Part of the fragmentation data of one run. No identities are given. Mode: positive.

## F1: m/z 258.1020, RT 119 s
top (>50%) | 106.066
high (20-50%) | 168.037, 258.100
mid (5-20%) | 58.061, 58.083, 93.067, 159.090, 186.062, 200.085, 215.748, 220.053, 222.083, 240.095, 253.968
low (<5%) | 106.882, 133.022

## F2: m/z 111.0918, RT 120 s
top (>50%) | 42.033, 81.046, 96.067
high (20-50%) | 56.058, 82.050
mid (5-20%) | 42.060, 46.997, 56.075, 81.068, 82.071, 94.036

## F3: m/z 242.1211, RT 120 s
top (>50%) | 106.064, 242.118
high (20-50%) | 93.060
mid (5-20%) | 55.039, 108.075, 150.072, 178.065, 182.996, 186.067, 196.080
low (<5%) | 44.928, 53.046, 57.970, 106.121, 108.105, 117.003, 145.894, 183.025, 194.035, 215.270

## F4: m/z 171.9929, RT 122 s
top (>50%) | 130.969
high (20-50%) | 62.929, 119.051
mid (5-20%) | 50.076, 56.904, 112.102, 156.127

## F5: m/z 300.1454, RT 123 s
top (>50%) | 106.065, 300.145
high (20-50%) | 45.034, 93.056
mid (5-20%) | 109.093, 134.113, 220.115, 236.103, 282.116, 296.724
low (<5%) | 45.068, 96.080, 98.076, 98.128, 104.112, 106.138, 109.116, 145.007, 147.027, 172.885, 180.022, 181.909, 195.219, 208.803, 255.801

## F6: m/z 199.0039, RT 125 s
top (>50%) | 62.929, 130.964
high (20-50%) | 79.984
mid (5-20%) | 94.901, 109.082, 141.049, 173.087
low (<5%) | 66.021, 131.040, 131.095

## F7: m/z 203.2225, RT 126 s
top (>50%) | 112.115
high (20-50%) | 70.064, 84.083, 175.126, 183.875
mid (5-20%) | 59.902, 64.956, 74.085, 123.016, 187.076, 194.997

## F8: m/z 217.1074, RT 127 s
top (>50%) | 200.093
mid (5-20%) | 45.012, 97.107, 104.896, 135.065, 138.922, 150.946, 185.183, 200.132, 201.035, 204.232, 213.042

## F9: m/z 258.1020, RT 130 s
top (>50%) | 106.064
high (20-50%) | 186.054
mid (5-20%) | 45.033, 55.057, 80.045, 93.060, 114.099, 120.078, 123.075, 133.008, 186.156, 194.044, 204.797
low (<5%) | 222.913

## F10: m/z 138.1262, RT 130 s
top (>50%) | 81.067
high (20-50%) | 58.066, 93.072
mid (5-20%) | 58.082, 102.123, 124.126

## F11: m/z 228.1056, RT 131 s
top (>50%) | 106.065, 186.053
high (20-50%) | 81.066, 185.045
mid (5-20%) | 62.926, 80.008, 118.926, 164.045, 168.045, 181.104, 186.126

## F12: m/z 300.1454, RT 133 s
top (>50%) | 300.144
high (20-50%) | 106.062, 282.133
mid (5-20%) | 80.045, 93.058, 129.128, 149.081, 168.049, 226.067, 270.088, 282.191
low (<5%) | 56.067, 97.872, 106.114, 137.015, 137.043, 147.015, 149.137, 168.090, 252.100, 264.148, 265.837, 282.827

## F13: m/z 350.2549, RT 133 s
top (>50%) | 87.025, 87.060, 115.093, 171.122
high (20-50%) | 89.058, 115.116
mid (5-20%) | 76.884, 87.099, 125.095, 143.084, 157.804, 182.949, 251.769, 272.187, 285.975, 291.006, 309.095, 309.145, 322.838, 335.370
low (<5%) | 67.037, 68.994, 121.068, 262.207

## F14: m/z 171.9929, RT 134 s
top (>50%) | 130.966
high (20-50%) | 62.931
mid (5-20%) | 67.055, 112.119, 131.052, 145.000, 152.808, 157.003
low (<5%) | 60.049, 60.888

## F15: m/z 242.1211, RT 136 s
top (>50%) | 106.066
high (20-50%) | 91.023
mid (5-20%) | 78.981, 125.026, 168.054, 178.060, 180.076, 213.080, 214.088
low (<5%) | 51.021, 77.041, 79.013, 91.071, 93.055, 106.872, 107.010, 124.018, 125.060, 125.088, 154.072, 178.092, 180.122

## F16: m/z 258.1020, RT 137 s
top (>50%) | 106.062, 186.052, 258.099
mid (5-20%) | 43.924, 80.057, 93.061, 94.002, 106.098, 135.002, 135.025, 135.052, 136.922, 207.045, 218.800, 220.058, 222.081, 225.122, 240.083

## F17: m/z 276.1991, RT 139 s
top (>50%) | 87.061, 119.053
high (20-50%) | 59.031, 115.058, 115.095
mid (5-20%) | 53.987, 57.038, 79.966, 87.083, 109.069, 119.128, 179.854, 229.845, 247.265, 260.822

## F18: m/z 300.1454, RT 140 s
top (>50%) | 300.144
high (20-50%) | 106.067
mid (5-20%) | 81.070, 148.116, 168.039, 236.087, 264.118, 282.132
low (<5%) | 45.036, 57.068, 74.075, 89.063, 93.007, 126.932, 131.135, 137.000, 163.021, 185.217, 199.206, 202.138, 209.792, 263.842, 287.323

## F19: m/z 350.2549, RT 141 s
top (>50%) | 115.095
high (20-50%) | 59.060, 87.066
mid (5-20%) | 59.033, 116.101, 117.073, 143.049, 143.086, 206.117, 282.122
low (<5%) | 87.105, 89.060, 89.094, 143.160, 150.157, 157.898, 182.779, 260.844, 264.145, 299.229, 306.737, 328.747

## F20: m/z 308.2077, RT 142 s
top (>50%) | 73.047
high (20-50%) | 103.059, 115.092
mid (5-20%) | 66.962, 81.075, 89.039, 115.124, 129.074, 152.814, 213.822, 288.018

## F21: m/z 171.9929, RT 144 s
top (>50%) | 62.930, 130.966
high (20-50%) | 67.052
mid (5-20%) | 40.036, 55.058, 57.071, 65.012, 69.073, 104.065, 131.028
low (<5%) | 68.095, 131.108

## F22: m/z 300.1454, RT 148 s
top (>50%) | 106.066, 300.146
mid (5-20%) | 72.086, 81.072, 107.070, 115.091, 223.825, 223.853, 282.143
low (<5%) | 49.021, 51.061, 106.135, 141.132, 165.058, 165.828, 233.058, 276.268, 278.994, 282.847, 283.133, 283.166, 285.335, 290.987

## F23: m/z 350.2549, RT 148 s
top (>50%) | 87.061
high (20-50%) | 57.068, 115.095, 171.115
mid (5-20%) | 89.040, 115.060, 143.088, 170.189, 322.849
low (<5%) | 143.133, 181.902, 206.839, 226.011, 325.196, 347.087

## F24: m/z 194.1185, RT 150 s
top (>50%) | 107.049, 135.042
mid (5-20%) | 41.038, 67.038, 79.051, 86.960, 117.866, 135.082, 136.825, 145.845

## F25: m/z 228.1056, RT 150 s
top (>50%) | 106.064
high (20-50%) | 106.087, 112.072
mid (5-20%) | 93.059, 93.078, 109.874, 150.048, 228.105
low (<5%) | 100.084, 124.107, 127.887, 129.901, 222.091

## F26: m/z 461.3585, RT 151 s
top (>50%) | 59.060
high (20-50%) | 63.896, 107.951
mid (5-20%) | 96.931, 107.914, 185.983, 241.268, 244.132, 268.229, 271.098, 307.791, 354.920, 358.685, 377.821, 388.040, 403.450, 412.347, 413.853, 415.407, 433.239, 451.981

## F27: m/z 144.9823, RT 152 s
top (>50%) | 62.930, 103.951
high (20-50%) | 44.051, 60.065
mid (5-20%) | 120.154, 124.031

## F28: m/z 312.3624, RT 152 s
top (>50%) | 60.080
high (20-50%) | 43.056, 53.021, 57.076, 62.061, 85.103, 140.887, 172.213, 173.101, 201.124, 231.039
mid (5-20%) | 62.086, 82.879, 86.004, 90.978, 99.115, 107.027, 165.198, 212.187

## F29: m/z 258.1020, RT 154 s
top (>50%) | 106.066
high (20-50%) | 133.020, 143.011, 172.989, 186.054
mid (5-20%) | 55.052, 61.987, 73.065, 93.057, 133.043, 179.168, 179.224, 186.100, 212.057, 236.908, 240.085, 240.769

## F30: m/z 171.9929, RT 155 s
top (>50%) | 62.929, 130.963
high (20-50%) | 62.952
mid (5-20%) | 65.086, 152.879
low (<5%) | 60.964

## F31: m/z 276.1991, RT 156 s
top (>50%) | 87.065, 96.084, 115.093
high (20-50%) | 115.116, 151.076, 171.109
mid (5-20%) | 71.998, 77.086, 115.137, 133.871, 204.905, 217.143, 239.798, 242.117, 252.924

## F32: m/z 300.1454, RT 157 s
top (>50%) | 106.065
high (20-50%) | 45.032, 87.059, 93.063, 282.135
mid (5-20%) | 80.044, 84.016, 97.062, 106.132, 106.980, 108.085, 136.844, 137.011, 145.180, 156.982, 165.040, 190.935, 225.277, 255.828, 280.862, 282.173, 289.854

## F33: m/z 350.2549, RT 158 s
top (>50%) | 87.063, 171.117
high (20-50%) | 115.067, 115.092, 116.095, 117.075, 143.094, 282.148
mid (5-20%) | 42.954, 56.054, 58.927, 61.010, 77.011, 89.051, 96.034, 112.905, 115.124, 115.964, 116.120, 171.165, 172.973, 191.189, 234.253, 246.904, 272.244, 309.044

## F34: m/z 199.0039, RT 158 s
top (>50%) | 130.966
high (20-50%) | 62.930
mid (5-20%) | 71.054, 73.034, 108.066, 131.075, 169.068, 199.005
low (<5%) | 116.058, 131.035, 139.065, 146.192, 177.172, 184.881, 192.176

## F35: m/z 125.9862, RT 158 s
top (>50%) | 84.958
mid (5-20%) | 81.998, 84.990, 91.897, 100.940, 107.098, 115.021

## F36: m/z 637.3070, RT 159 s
top (>50%) | 581.243
high (20-50%) | 525.180, 637.305
mid (5-20%) | 393.084
low (<5%) | 57.069, 337.023, 469.122, 582.245

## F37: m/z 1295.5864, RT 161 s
top (>50%) | 659.284
mid (5-20%) | 977.444, 977.939
low (<5%) | 584.017, 638.308, 660.288

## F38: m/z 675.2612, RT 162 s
top (>50%) | 675.255
mid (5-20%) | 80.103, 159.961, 490.819
low (<5%) | 73.062, 144.038, 178.064, 196.942, 206.991, 224.115, 244.930, 245.102, 265.181, 278.767, 292.817, 292.992, 441.793, 470.477, 475.292, 477.725, 545.239, 589.128, 633.380, 639.152, 648.066

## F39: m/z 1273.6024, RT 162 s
top (>50%) | 637.305
high (20-50%) | 985.013
mid (5-20%) | 61.030, 65.016, 143.861, 154.088, 177.857, 208.065, 215.244, 216.865, 231.851, 256.177, 357.696, 371.095, 382.965, 393.030, 449.139, 493.968, 531.775, 546.123, 576.225, 581.254, 583.162, 598.858, 619.223, 656.476, 736.543, 754.341, 840.104, 856.549, 864.739, 918.258, 924.545, 925.636, 955.676, 1159.355

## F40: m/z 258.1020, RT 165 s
top (>50%) | 106.068, 186.059
high (20-50%) | 93.058, 148.050, 240.047
mid (5-20%) | 61.081, 139.988, 148.095, 150.997, 154.160, 158.097, 187.805, 188.948, 203.870, 240.083, 246.110

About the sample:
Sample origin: Mus musculus
Study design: Stool and cecal contents from mice were compared across groups: germ free controls, mice humanized with microbiota from an alcoholic cirrhosis donor, and those also treated with Lactobacillus rhamnosus GG. The study asks how alcohol-associated microbiota and LGG affect gut metabolism.
Method: Q-TOF positive mode, MS/MS, CSH column
Study: Metabolomics Workbench ST000321 - GNPS - Effects of LGG on current drinkers gut metabolism
